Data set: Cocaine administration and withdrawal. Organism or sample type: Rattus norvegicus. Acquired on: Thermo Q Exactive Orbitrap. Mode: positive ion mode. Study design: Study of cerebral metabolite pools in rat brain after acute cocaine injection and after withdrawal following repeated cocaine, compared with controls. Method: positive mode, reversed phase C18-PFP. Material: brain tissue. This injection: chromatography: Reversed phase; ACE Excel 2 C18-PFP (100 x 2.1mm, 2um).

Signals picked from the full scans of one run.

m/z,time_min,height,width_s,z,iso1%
146.2,0.51,1.0e6,4,-,-
233.9,0.55,1.9e5,4,-,-
136.9,0.55,2.7e6,4,-,-
105.1,0.55,9.4e5,4,1,15
119.1,0.55,7.1e5,4,-,-
232.8,0.55,5.3e5,3,-,-
178.8,0.55,5.0e5,3,-,-
180.9,0.55,2.5e5,4,-,-
123.0,0.56,6.5e6,4,1,15
150.9,0.56,3.5e6,4,1,18
164.8,0.56,1.5e6,4,-,-
139.0,0.56,7.3e5,4,-,-
133.0,0.56,5.2e5,4,1,17
166.0,0.56,3.9e5,4,-,-
220.8,0.56,3.2e5,3,1,22
219.9,0.56,3.1e5,4,-,-
234.8,0.56,2.6e5,3,1,21
121.1,0.56,1.9e5,4,-,-
218.8,0.57,1.0e6,3,-,-
166.9,0.57,7.0e5,4,-,-
103.3,0.57,7.0e5,4,-,-
138.0,0.57,5.2e5,4,-,-
89.2,0.57,2.9e5,4,-,-
246.9,0.57,2.0e5,4,-,-
180.0,0.57,1.5e5,4,-,-
147.1,0.58,2.2e6,2,1,10
207.0,0.62,2.9e5,3,-,-
326.8,0.62,1.5e5,3,-,-
243.0,0.62,1.4e5,3,-,-
168.9,0.63,6.8e5,3,-,-
191.0,0.63,5.1e5,3,-,-
107.1,0.63,4.9e5,3,-,-
274.9,0.63,2.3e5,2,-,-
258.9,0.63,2.2e5,2,-,-
342.8,0.63,1.9e5,2,-,-
494.7,0.63,1.7e5,2,1,20
290.9,0.63,1.5e5,2,-,-
426.7,0.63,1.4e5,2,-,-
194.1,0.63,3.4e5,2,-,-
178.2,0.63,1.6e5,3,-,-
213.2,0.64,4.6e5,1,-,-
197.2,0.64,2.6e5,1,-,-
128.2,0.64,1.8e5,2,-,-
246.3,0.64,1.4e5,1,-,-
296.8,0.64,1.4e5,2,-,-
175.2,0.65,9.4e6,1,1,8
156.2,0.65,2.2e6,2,1,7
222.1,0.65,8.6e5,1,1,10
170.2,0.65,6.5e5,1,-,-
206.1,0.65,4.5e5,1,-,-
164.1,0.65,2.7e5,1,-,-
358.2,0.65,2.6e5,2,-,-
180.1,0.65,1.7e5,1,-,-
106.2,0.65,1.2e6,1,-,-
133.1,0.65,7.0e5,2,-,-
142.1,0.65,6.1e5,1,1,16
324.9,0.65,3.6e5,1,1,11
338.9,0.65,1.9e5,1,-,-
184.1,0.66,1.1e7,2,1,6
90.1,0.66,8.9e6,2,1,4
367.1,0.66,1.3e6,1,1,13
329.8,0.66,6.5e5,1,1,17
216.1,0.66,5.1e5,3,1,12
398.9,0.66,2.5e5,2,1,17
126.2,0.66,2.5e5,1,-,-
308.9,0.66,2.5e5,1,-,-
189.2,0.66,1.6e5,3,-,-
134.2,0.66,1.4e5,2,-,-
215.1,0.66,1.4e5,3,-,-
147.1,0.66,8.6e6,2,-,-
104.2,0.66,1.6e6,2,1,9
441.2,0.66,2.1e5,1,-,-
162.2,0.67,7.4e6,1,1,8
120.2,0.67,1.6e6,2,-,-
132.2,0.67,4.7e5,2,-,-
265.1,0.67,2.3e5,1,1,20
258.2,0.68,5.4e6,2,1,10
306.9,0.68,1.4e5,2,-,-
148.1,0.68,8.6e6,2,1,6
198.1,0.68,1.2e6,2,1,9
327.7,0.68,2.6e5,2,-,-
333.8,0.68,1.5e5,2,-,-
334.9,0.69,4.5e5,3,1,12
166.1,0.69,1.7e6,2,1,7
121.2,0.69,8.2e5,2,1,6
170.1,0.69,5.0e5,3,1,14
169.2,0.69,4.7e5,3,-,-
205.2,0.69,3.0e5,3,-,-
349.9,0.69,2.7e5,2,1,19
248.1,0.69,2.0e5,2,1,9
241.1,0.69,1.8e5,2,1,9
356.9,0.69,1.8e5,2,-,-
194.9,0.69,1.7e5,4,-,-
118.2,0.69,1.7e5,3,-,-
202.0,0.69,1.6e5,4,-,-
309.2,0.70,1.8e5,3,-,-
285.9,0.71,1.4e6,2,1,7
278.9,0.71,9.8e5,2,1,8
465.7,0.71,1.8e5,2,1,16
222.0,0.72,4.1e5,5,1,13
146.2,0.72,3.2e5,2,-,-
153.1,0.72,2.9e5,3,-,-
538.6,0.72,1.6e5,3,1,16
191.0,0.72,1.1e6,2,1,4
440.8,0.72,1.0e6,3,1,17
782.7,0.72,8.7e5,3,1,21
99.2,0.72,3.6e5,3,-,-
127.2,0.72,3.0e5,2,1,9
360.0,0.72,2.3e5,4,-,-
173.1,0.72,2.2e5,5,-,-
131.0,0.72,2.1e5,3,-,-
310.2,0.72,1.6e5,3,1,16
104.2,0.73,1.3e6,2,1,7
110.3,0.73,7.2e5,14,-,-
684.8,0.73,6.8e5,3,1,28
325.0,0.73,2.5e5,3,-,-
124.3,0.73,2.2e5,4,-,-
782.1,0.73,1.8e5,5,-,-
175.2,0.73,1.5e5,2,-,-
93.1,0.74,9.4e6,10,1,4
124.9,0.74,1.2e6,5,-,-
185.0,0.74,8.1e5,4,-,-
203.2,0.74,7.4e5,2,1,18
342.8,0.74,2.0e5,5,-,-
514.9,0.74,1.9e5,3,1,17
116.1,0.75,2.9e7,2,1,6
231.0,0.75,7.2e5,2,1,11
207.8,0.75,3.5e5,3,1,11
457.9,0.75,3.4e5,2,1,19
337.0,0.75,1.5e5,2,1,19
111.0,0.77,1.1e6,10,-,-
602.8,0.77,2.2e5,5,1,20
352.9,0.79,1.9e5,2,1,19
198.1,0.79,1.6e5,4,1,22
272.0,0.80,6.2e5,3,1,13
508.8,0.80,6.0e5,2,1,20
525.7,0.80,1.9e5,2,1,23
758.7,0.81,5.2e5,2,1,27
175.2,0.82,1.5e6,3,1,10
521.9,0.83,8.2e5,2,1,16
504.7,0.83,7.1e5,2,1,14
486.8,0.83,4.6e5,2,1,21
255.0,0.86,2.3e6,2,1,11
150.1,0.88,1.4e6,2,1,12
666.8,0.90,8.8e5,2,1,27
683.9,0.90,6.4e5,2,1,28
666.1,0.90,2.1e5,2,-,-
278.1,0.91,1.0e6,3,1,14
160.2,0.91,3.1e5,2,1,15
136.1,0.93,2.1e5,2,-,-
433.9,0.93,2.0e5,3,1,17
416.8,0.93,1.8e5,3,1,23
257.1,0.94,1.8e5,2,1,12
666.8,0.95,6.1e5,2,1,25
784.0,0.96,7.0e5,2,1,33
118.1,0.98,2.7e7,2,1,5
234.8,0.98,9.5e5,2,1,11
209.9,0.98,2.6e5,4,1,18
234.2,0.98,1.5e5,2,-,-
177.9,0.98,1.4e5,2,-,-
146.1,0.98,8.8e5,2,1,10
244.1,0.98,4.1e5,2,1,14
130.2,1.03,1.7e5,2,-,-
189.1,1.05,2.5e5,2,1,12
113.1,1.05,1.4e5,2,-,-
828.8,1.06,1.1e6,4,1,29
846.0,1.06,5.8e5,4,1,33
204.2,1.08,2.3e5,2,-,-
256.1,1.08,1.4e5,2,1,13
170.1,1.09,8.6e6,2,1,8
338.9,1.09,1.6e5,2,1,10
998.0,1.10,3.2e5,2,1,44
130.2,1.11,3.0e5,2,-,-
169.1,1.11,1.3e6,2,-,-
185.1,1.11,1.5e5,2,-,-
124.1,1.12,1.3e6,2,-,-
336.8,1.12,5.3e5,1,1,14
504.4,1.12,3.9e5,2,-,-
672.3,1.12,2.1e5,2,1,33
153.1,1.13,2.9e7,1,1,6
304.8,1.13,2.0e5,1,-,-
488.5,1.13,1.9e5,2,-,-
102.2,1.14,2.7e5,21,-,-
349.8,1.14,1.4e5,1,1,24
198.1,1.14,3.3e6,2,1,11
150.1,1.14,2.3e6,2,1,9
533.5,1.14,2.1e5,2,-,-
990.9,1.15,4.7e5,4,1,41
280.1,1.16,4.4e6,2,1,12
123.1,1.16,2.4e5,2,-,-
137.1,1.16,1.2e6,2,1,8
149.1,1.16,2.1e5,2,-,-
230.2,1.16,1.9e5,2,1,13
114.2,1.17,7.6e5,2,1,10
166.1,1.17,2.3e5,5,1,17
658.0,1.23,3.4e5,2,1,37
666.6,1.23,1.6e5,3,1,24
739.5,1.24,5.5e5,3,-,-
739.1,1.24,5.7e5,3,-,-
747.6,1.24,3.0e5,3,-,-
